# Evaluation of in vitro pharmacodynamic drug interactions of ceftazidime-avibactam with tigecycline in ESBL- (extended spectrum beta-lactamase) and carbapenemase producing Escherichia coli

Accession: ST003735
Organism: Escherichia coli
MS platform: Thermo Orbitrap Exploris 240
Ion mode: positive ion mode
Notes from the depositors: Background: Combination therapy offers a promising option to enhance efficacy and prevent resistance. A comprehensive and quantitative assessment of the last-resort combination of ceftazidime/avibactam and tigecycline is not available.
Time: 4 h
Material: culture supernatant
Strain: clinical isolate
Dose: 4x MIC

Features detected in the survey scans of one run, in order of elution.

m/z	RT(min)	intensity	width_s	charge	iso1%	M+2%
360.2125	1.03	2.0e6	14	1	21	-
394.2333	1.03	1.8e6	19	1	25	-
572.4011	1.03	1.2e6	16	-	-	-
693.4510	1.03	1.2e6	7	1	36	-
246.1826	1.03	5.9e5	10	-	-	-
643.4379	1.05	2.9e6	10	1	27	-
350.2046	1.05	1.9e6	18	1	15	-
350.1741	1.05	1.0e6	19	1	18	-
532.3098	1.05	1.0e6	13	1	31	-
641.4222	1.05	5.3e5	10	-	-	-
314.2071	1.06	2.9e6	23	1	19	-
199.1439	1.06	2.0e6	22	1	13	-
338.2046	1.06	1.8e6	24	-	-	-
560.4010	1.06	1.3e6	15	1	33	-
354.1786	1.06	1.1e6	20	-	-	-
631.4380	1.06	7.5e5	19	1	33	-
245.1940	1.06	6.5e5	15	-	-	-
169.0970	1.06	5.7e5	23	-	-	-
665.4203	1.06	4.8e5	15	-	-	-
268.1290	1.06	4.6e5	10	-	-	-
336.1915	1.08	1.1e6	20	1	22	-
245.1778	1.09	6.4e5	16	-	-	-
242.1861	1.11	3.4e6	23	1	17	-
366.1786	1.11	1.1e6	20	-	-	-
263.1425	1.11	7.0e5	18	-	-	-
544.3699	1.11	6.4e5	14	1	32	-
88.1119	1.11	6.1e5	27	-	-	-
104.0704	1.13	1.3e6	66	-	-	-
172.0967	1.14	5.7e5	19	-	-	-
155.0813	1.20	1.5e6	21	-	-	-
132.0653	1.23	1.9e6	67	1	8	-
594.3971	1.25	5.2e5	34	1	44	-
100.0767	1.36	5.5e5	4	-	-	-
235.1188	1.37	6.1e5	32	1	22	-
304.2995	1.40	3.2e6	30	-	-	-
154.0861	1.42	3.1e6	18	-	-	-
354.2383	1.42	8.4e5	5	-	-	-
315.2274	1.43	5.5e5	5	-	-	-
341.2067	1.45	4.9e5	5	-	-	-
378.1786	1.45	4.7e5	5	-	-	-
340.2227	1.47	4.5e6	5	1	17	-
370.2696	1.47	2.5e6	5	1	21	-
297.2169	1.47	1.3e6	5	1	21	-
251.1566	1.47	5.8e5	13	-	-	-
380.2540	1.47	5.0e5	5	-	-	-
154.0860	1.48	3.8e6	4	-	-	-
327.1910	1.48	8.4e5	5	-	-	-
400.2803	1.48	5.0e5	5	-	-	-
301.2118	1.50	2.5e6	6	1	18	-
195.1126	1.51	1.8e6	5	1	11	-
252.1474	1.51	8.5e5	22	-	-	-
356.2541	1.53	3.5e6	5	1	20	-
181.0970	1.53	3.0e6	4	1	13	-
467.3223	1.53	1.6e6	4	1	21	-
365.1856	1.53	1.5e6	4	-	-	-
112.1119	1.53	9.0e5	5	-	-	-
305.3028	1.53	7.2e5	29	-	-	-
386.2646	1.53	6.8e5	4	-	-	-
313.1543	1.53	4.8e5	8	-	-	-
144.1017	1.54	5.1e6	4	-	-	-
368.2541	1.54	4.6e6	4	1	21	-
331.2013	1.54	3.8e6	4	-	-	-
287.1962	1.54	3.4e6	4	1	19	-
325.1755	1.54	1.9e6	5	-	-	-
363.2275	1.54	1.4e6	5	-	-	-
335.1962	1.54	7.3e5	6	-	-	-
239.1488	1.54	6.8e5	6	-	-	-
357.2017	1.54	5.9e5	4	-	-	-
239.1753	1.54	4.9e5	5	-	-	-
191.1541	1.56	5.5e6	4	-	-	-
213.1232	1.56	3.9e6	4	-	-	-
243.1702	1.56	3.0e6	4	-	-	-
323.1422	1.56	2.3e6	3	-	-	-
202.0861	1.56	2.2e6	3	-	-	-
165.1384	1.56	1.7e6	3	-	-	-
294.1809	1.56	1.6e6	5	-	-	-
453.3069	1.56	1.5e6	4	1	26	-
321.1806	1.56	1.5e6	5	-	-	-
273.1807	1.56	1.4e6	7	-	-	-
311.1598	1.56	1.4e6	4	-	-	-
181.1334	1.56	1.0e6	6	-	-	-
402.2386	1.56	9.2e5	4	1	26	-
397.2118	1.56	9.1e5	4	-	-	-
359.1599	1.56	9.0e5	4	-	-	-
339.1700	1.56	8.6e5	6	-	-	-
372.2491	1.56	8.4e5	4	-	-	-
349.2119	1.56	8.2e5	5	-	-	-
384.2490	1.56	7.0e5	4	-	-	-
362.2069	1.56	6.5e5	5	-	-	-
299.1599	1.56	5.8e5	4	-	-	-
277.1543	1.56	5.5e5	7	-	-	-
343.1861	1.56	5.1e5	4	-	-	-
195.1225	1.56	4.8e5	5	-	-	-
261.1231	1.57	4.0e6	4	1	15	-
358.2333	1.57	1.7e6	4	-	-	-
163.1228	1.57	1.3e6	10	-	-	-
370.2333	1.57	1.2e6	4	-	-	-
239.1388	1.57	1.2e6	10	-	-	-
187.1228	1.57	7.1e5	3	-	-	-
167.0814	1.57	7.0e5	4	-	-	-
251.1752	1.57	6.3e5	3	-	-	-
230.2477	1.57	5.9e5	6	-	-	-
311.1365	1.57	5.4e5	3	-	-	-
614.4114	1.57	4.9e5	7	-	-	-
373.1967	1.60	9.5e5	7	-	-	-
246.2425	1.60	8.9e5	5	-	-	-
171.1126	1.60	8.5e5	6	-	-	-
86.0599	1.60	6.9e5	6	-	-	-
243.1490	1.62	1.6e6	7	1	19	-
603.3591	1.64	2.1e6	5	1	30	-
381.1628	1.64	1.6e6	5	-	-	-
280.1652	1.64	1.5e6	7	1	18	-
397.1367	1.64	1.2e6	5	-	-	-
686.3958	1.64	5.9e5	5	-	-	-
271.1650	1.65	3.5e6	6	1	14	-
243.1701	1.65	2.2e6	6	-	-	-
515.3432	1.65	1.5e6	3	-	-	-
359.2173	1.65	1.3e6	4	-	-	-
501.3277	1.65	1.2e6	3	-	-	-
341.1704	1.65	8.8e5	7	-	-	-
381.1991	1.65	5.9e5	4	-	-	-
340.2227	1.67	5.3e6	4	-	-	-
257.1494	1.67	4.1e6	6	-	-	-
416.2388	1.67	2.1e6	6	-	-	-
329.2068	1.67	1.9e6	5	-	-	-
363.1911	1.67	1.2e6	5	-	-	-
589.3792	1.67	1.1e6	6	-	-	-
279.1322	1.67	8.6e5	7	-	-	-
169.0970	1.67	7.9e5	7	-	-	-
291.0828	1.67	6.3e5	3	-	-	-
386.2282	1.68	5.9e6	3	-	-	-
291.1336	1.68	4.7e6	4	-	-	-
552.3386	1.68	4.4e6	4	-	-	-
344.2176	1.68	4.3e6	4	-	-	-
343.1863	1.68	3.3e6	3	-	-	-
315.1911	1.68	3.1e6	4	-	-	-
158.1174	1.68	2.6e6	5	-	-	-
598.3438	1.68	2.6e6	3	-	-	-
402.2232	1.68	2.3e6	5	-	-	-
414.2596	1.68	2.1e6	5	-	-	-
330.2021	1.68	2.0e6	3	-	-	-
305.1489	1.68	2.0e6	4	-	-	-
411.2598	1.68	2.0e6	4	-	-	-
293.1489	1.68	2.0e6	9	-	-	-
345.2018	1.68	1.9e6	4	-	-	-
600.3596	1.68	1.9e6	5	-	-	-
377.1702	1.68	1.9e6	3	-	-	-
208.0967	1.68	1.8e6	4	-	-	-
400.2440	1.68	1.6e6	4	-	-	-
312.1914	1.68	1.6e6	6	-	-	-
172.0966	1.68	1.5e6	5	-	-	-
313.1755	1.68	1.5e6	4	-	-	-
349.1754	1.68	1.4e6	4	-	-	-
329.1703	1.68	1.3e6	19	-	-	-
352.2228	1.68	1.2e6	5	-	-	-
385.2441	1.68	1.1e6	5	-	-	-
404.2176	1.68	1.1e6	4	-	-	-
323.1598	1.68	1.1e6	4	-	-	-
372.1912	1.68	9.5e5	3	-	-	-
442.2542	1.68	9.5e5	4	-	-	-
386.2070	1.68	9.3e5	5	-	-	-
331.1860	1.68	9.0e5	7	-	-	-
285.1806	1.68	8.9e5	4	-	-	-
388.1865	1.68	8.2e5	6	-	-	-
325.1754	1.68	8.2e5	6	-	-	-
367.1851	1.68	7.7e5	7	-	-	-
140.0704	1.68	7.1e5	7	-	-	-
430.2543	1.68	6.5e5	5	-	-	-
354.2021	1.68	6.3e5	3	-	-	-
299.1598	1.68	6.3e5	4	-	-	-
182.0810	1.68	5.9e5	13	-	-	-
298.1758	1.68	5.9e5	6	-	-	-
464.2385	1.68	5.7e5	7	-	-	-
273.1266	1.68	5.6e5	5	-	-	-
384.2123	1.68	5.5e5	4	-	-	-
308.1602	1.68	5.4e5	5	-	-	-
327.1911	1.68	5.4e5	5	-	-	-
455.2859	1.68	5.2e5	5	-	-	-
310.1757	1.68	4.9e5	4	-	-	-
397.2441	1.68	4.7e5	8	-	-	-
324.1914	1.70	5.8e6	4	-	-	-
225.1232	1.70	5.4e6	4	-	-	-
72.0806	1.70	4.9e6	6	-	-	-
247.1109	1.70	4.8e6	4	-	-	-
328.1864	1.70	4.7e6	5	1	16	-
183.0915	1.70	4.7e6	4	-	-	-
295.1108	1.70	4.4e6	3	-	-	-
390.2021	1.70	4.1e6	4	-	-	-
150.0581	1.70	3.9e6	25	-	-	-
261.0901	1.70	3.8e6	4	-	-	-
211.1075	1.70	3.8e6	4	-	-	-
201.1232	1.70	3.4e6	5	-	-	-
620.3644	1.70	3.3e6	5	1	33	-
183.1126	1.70	2.9e6	4	-	-	-
572.3648	1.70	2.6e6	5	1	27	-
370.1969	1.70	2.4e6	4	-	-	-
338.2069	1.70	2.4e6	4	-	-	-
600.3957	1.70	2.3e6	4	-	-	-
298.1182	1.70	2.3e6	6	-	-	-
277.1543	1.70	2.2e6	4	-	-	-
290.1132	1.70	2.2e6	3	-	-	-
455.3225	1.70	2.1e6	4	-	-	-
242.1497	1.70	2.0e6	3	-	-	-
570.3487	1.70	1.9e6	5	-	-	-
484.2649	1.70	1.8e6	3	-	-	-
326.1706	1.70	1.8e6	4	-	-	-
346.1758	1.70	1.7e6	4	-	-	-
782.5006	1.70	1.7e6	3	-	-	-
364.1840	1.70	1.6e6	4	-	-	-
372.2126	1.70	1.6e6	4	-	-	-
424.2439	1.70	1.6e6	4	-	-	-
365.1703	1.70	1.5e6	4	-	-	-
685.4480	1.70	1.5e6	5	-	-	-
699.4637	1.70	1.5e6	4	-	-	-
228.1341	1.70	1.4e6	7	-	-	-
378.1479	1.70	1.4e6	4	-	-	-
570.3122	1.70	1.3e6	3	-	-	-
189.1021	1.70	1.2e6	4	-	-	-
167.0813	1.70	1.2e6	6	-	-	-
468.2337	1.70	1.2e6	6	-	-	-
187.1075	1.70	1.1e6	6	-	-	-
231.1127	1.70	1.1e6	5	-	-	-
215.1176	1.70	1.1e6	4	-	-	-
371.2285	1.70	1.1e6	5	-	-	-
323.1961	1.70	1.0e6	4	-	-	-
380.1578	1.70	9.7e5	4	-	-	-
233.0953	1.70	9.5e5	4	-	-	-
249.1231	1.70	9.4e5	5	-	-	-
618.3511	1.70	9.3e5	4	-	-	-
219.1490	1.70	9.3e5	7	-	-	-
287.1598	1.70	8.8e5	5	-	-	-
228.4167	1.70	8.6e5	7	-	-	-
337.1754	1.70	8.5e5	5	-	-	-
310.2122	1.70	8.1e5	4	-	-	-
129.1020	1.70	7.6e5	5	-	-	-
399.2233	1.70	7.4e5	3	-	-	-
254.1497	1.70	6.7e5	12	-	-	-
418.1979	1.70	6.0e5	6	-	-	-
478.2542	1.70	5.8e5	4	-	-	-
84.0442	1.70	5.6e5	7	-	-	-
378.2005	1.70	5.5e5	8	-	-	-
412.2226	1.71	5.7e6	4	1	28	-
181.0969	1.71	5.7e6	4	-	-	-
489.2732	1.71	3.0e6	5	-	-	-
229.1180	1.71	2.4e6	14	-	-	-
443.3225	1.71	2.1e6	4	-	-	-
669.4169	1.71	1.9e6	5	1	40	-
683.4327	1.71	1.9e6	5	-	-	-
126.0547	1.71	1.8e6	5	-	-	-
552.3747	1.71	1.6e6	6	1	33	-
452.2767	1.71	1.3e6	5	-	-	-
60.0442	1.71	1.3e6	11	-	-	-
592.3443	1.71	8.5e5	4	-	-	-
150.0911	1.71	8.4e5	6	-	-	-
657.4170	1.71	7.7e5	5	-	-	-
443.2495	1.71	7.0e5	10	-	-	-
249.1595	1.71	6.7e5	4	-	-	-
185.0918	1.73	5.2e6	5	-	-	-
227.1024	1.73	4.0e6	7	-	-	-
371.1808	1.73	7.8e5	11	-	-	-
111.0914	1.73	6.3e5	3	-	-	-
209.0918	1.74	2.9e6	7	1	16	-
784.5531	1.74	1.4e6	19	1	47	-
171.1490	1.74	1.2e6	40	-	-	-
369.1652	1.74	8.0e5	16	-	-	-
169.1333	1.74	7.9e5	9	-	-	-
626.3173	1.74	4.7e5	5	-	-	-
406.1968	1.76	4.3e6	7	1	25	-
382.1393	1.76	3.5e6	6	1	24	-
643.4377	1.76	1.3e6	14	1	40	-
655.4375	1.76	1.1e6	8	1	37	-
364.1288	1.76	1.1e6	5	-	-	-
650.3747	1.76	8.8e5	5	-	-	-
245.1921	1.76	8.8e5	9	-	-	-
245.1776	1.76	8.7e5	8	-	-	-
263.1497	1.76	8.2e5	6	-	-	-
150.0772	1.76	7.0e5	3	-	-	-
560.4007	1.77	1.1e6	12	1	33	-
220.1177	1.77	6.9e5	7	-	-	-
330.2291	1.77	6.0e5	23	-	-	-
290.1131	1.79	2.0e6	5	1	15	-
768.5213	1.79	1.9e6	14	1	48	15
351.1546	1.79	8.4e5	4	-	-	-
129.0656	1.79	6.3e5	4	-	-	-
573.3482	1.79	6.2e5	9	-	-	-
175.1074	1.79	6.1e5	12	-	-	-
383.2284	1.79	5.0e5	14	-	-	-
385.1965	1.81	2.9e6	16	1	22	-
510.3278	1.81	1.7e6	24	1	36	-
881.6050	1.81	9.8e5	12	1	61	-
516.3386	1.81	6.3e5	11	-	-	-
629.3737	1.81	5.4e5	9	-	-	-
158.0809	1.81	5.0e5	6	-	-	-
272.1601	1.82	3.0e6	14	1	15	-
604.3361	1.82	1.7e6	8	1	23	-
459.2595	1.82	1.6e6	23	-	-	-
245.1939	1.82	9.8e5	24	-	-	-
505.3013	1.82	6.6e5	13	1	31	-
176.0915	1.82	5.9e5	7	-	-	-
631.4377	1.82	5.8e5	19	-	-	-
419.1807	1.82	5.6e5	8	-	-	-
483.2595	1.82	5.4e5	7	-	-	-
423.2597	1.82	5.3e5	28	-	-	-
360.1583	1.84	5.4e6	7	1	16	8
227.0812	1.84	1.9e6	6	1	15	-
192.1017	1.84	1.4e6	8	-	-	-
179.1176	1.84	9.7e5	7	-	-	-
71.0853	1.84	7.5e5	4	-	-	-
703.4041	1.84	5.0e5	3	-	-	-
602.2843	1.85	9.0e5	8	1	26	-
167.1177	1.85	8.4e5	15	-	-	-
218.1021	1.85	6.0e5	6	-	-	-
125.1071	1.85	4.7e5	13	-	-	-
122.0729	1.87	1.3e6	6	-	-	-
267.1701	1.87	5.1e5	10	-	-	-
137.1071	1.88	1.9e6	7	-	-	-
101.1071	1.88	1.5e6	7	-	-	-
120.0805	1.88	1.5e6	8	-	-	-
352.1320	1.88	6.1e5	7	-	-	-
199.1439	1.90	2.8e6	62	-	-	-
463.2885	1.90	2.0e6	14	1	33	-
323.1385	1.90	1.8e6	7	1	26	-
149.1071	1.90	1.6e6	8	-	-	-
195.1126	1.90	1.3e6	45	-	-	-
691.4492	1.90	1.2e6	7	1	25	-
400.2550	1.90	9.4e5	9	-	-	-
756.5215	1.90	8.0e5	14	1	46	-
315.2103	1.90	7.1e5	25	-	-	-
473.2752	1.91	2.3e6	16	1	25	-
479.2623	1.91	1.3e6	16	1	25	-
195.0762	1.91	1.2e6	7	-	-	-
487.3119	1.91	1.0e6	12	-	-	-
212.1027	1.91	9.7e5	6	-	-	-
434.2392	1.91	5.2e5	8	-	-	-
667.4010	1.91	4.6e5	21	-	-	-
105.0697	1.93	5.1e6	5	1	8	-
320.1237	1.93	4.7e6	9	1	17	-
122.0962	1.93	3.8e6	5	1	8	-
302.1131	1.93	2.0e6	7	-	-	-
568.3333	1.93	4.6e5	17	-	-	-
782.5369	1.94	1.9e6	20	1	48	-
317.1338	1.94	1.7e6	16	1	20	-
590.3292	1.94	1.0e6	12	-	-	-
492.2893	1.94	7.8e5	29	-	-	-
227.1024	1.96	3.7e6	8	1	14	-
378.2384	1.96	9.9e5	8	1	29	-
507.2419	1.96	9.7e5	9	-	-	-
582.3123	1.96	9.4e5	9	1	33	-
613.3908	1.96	5.0e5	11	-	-	-
245.1493	1.98	5.3e6	13	1	14	-
340.1863	1.98	3.5e6	20	1	19	-
471.2444	1.98	2.5e6	32	1	27	-
175.0864	1.98	8.3e5	6	-	-	-
87.0996	1.98	6.2e5	27	-	-	-
201.1596	1.98	5.7e5	10	-	-	-
503.2161	1.98	5.2e5	15	-	-	-
469.2288	1.98	4.8e5	10	-	-	-
584.3645	1.99	4.3e6	7	1	29	-
470.2967	1.99	1.0e6	46	-	-	-
305.1703	1.99	8.6e5	15	-	-	-
344.2461	1.99	8.5e5	4	-	-	-
681.4169	1.99	8.2e5	9	1	51	-
539.3179	1.99	8.1e5	26	-	-	-
344.1965	1.99	4.8e5	16	-	-	-
244.2018	1.99	4.6e5	8	-	-	-
683.4328	2.01	1.2e6	16	-	-	-
399.2597	2.01	1.1e6	30	-	-	-
429.2338	2.01	5.2e5	13	-	-	-
251.1387	2.01	4.8e5	12	-	-	-
324.2025	2.02	6.0e5	8	-	-	-
302.2071	2.02	5.9e5	37	-	-	-
409.2442	2.02	5.3e5	7	-	-	-
226.1185	2.02	5.1e5	8	-	-	-
113.1071	2.02	4.8e5	9	-	-	-
215.1388	2.04	5.2e6	40	1	17	-
120.0806	2.04	1.9e6	10	1	10	-
440.1811	2.04	1.6e6	9	1	25	-
589.4354	2.04	1.1e6	12	1	31	-
339.1660	2.04	7.9e5	15	-	-	-
298.1757	2.04	7.6e5	10	-	-	-
321.1111	2.04	7.5e5	5	-	-	-
323.1387	2.05	1.4e6	7	1	28	-
251.1412	2.05	9.1e5	16	-	-	-
371.2072	2.05	5.5e5	13	-	-	-
659.4692	2.07	4.3e6	13	1	31	-
273.1265	2.07	1.6e6	8	-	-	-
344.2399	2.07	1.6e6	8	-	-	-
97.0759	2.07	8.4e5	6	-	-	-
76.3892	2.07	5.1e5	6	-	-	-
681.4502	2.07	4.7e5	12	-	-	-
671.4692	2.08	3.6e6	15	1	39	7
588.4320	2.08	3.6e6	10	-	-	-
574.4169	2.08	3.1e6	10	1	32	-
165.1020	2.08	1.5e6	8	1	13	-
314.1708	2.08	1.0e6	12	-	-	-
585.4322	2.08	5.3e5	9	-	-	-
594.3964	2.10	5.8e6	11	1	32	7
293.1129	2.10	2.7e6	6	1	19	-
345.2512	2.10	2.5e6	9	-	-	-
719.4689	2.10	1.0e6	10	1	54	-
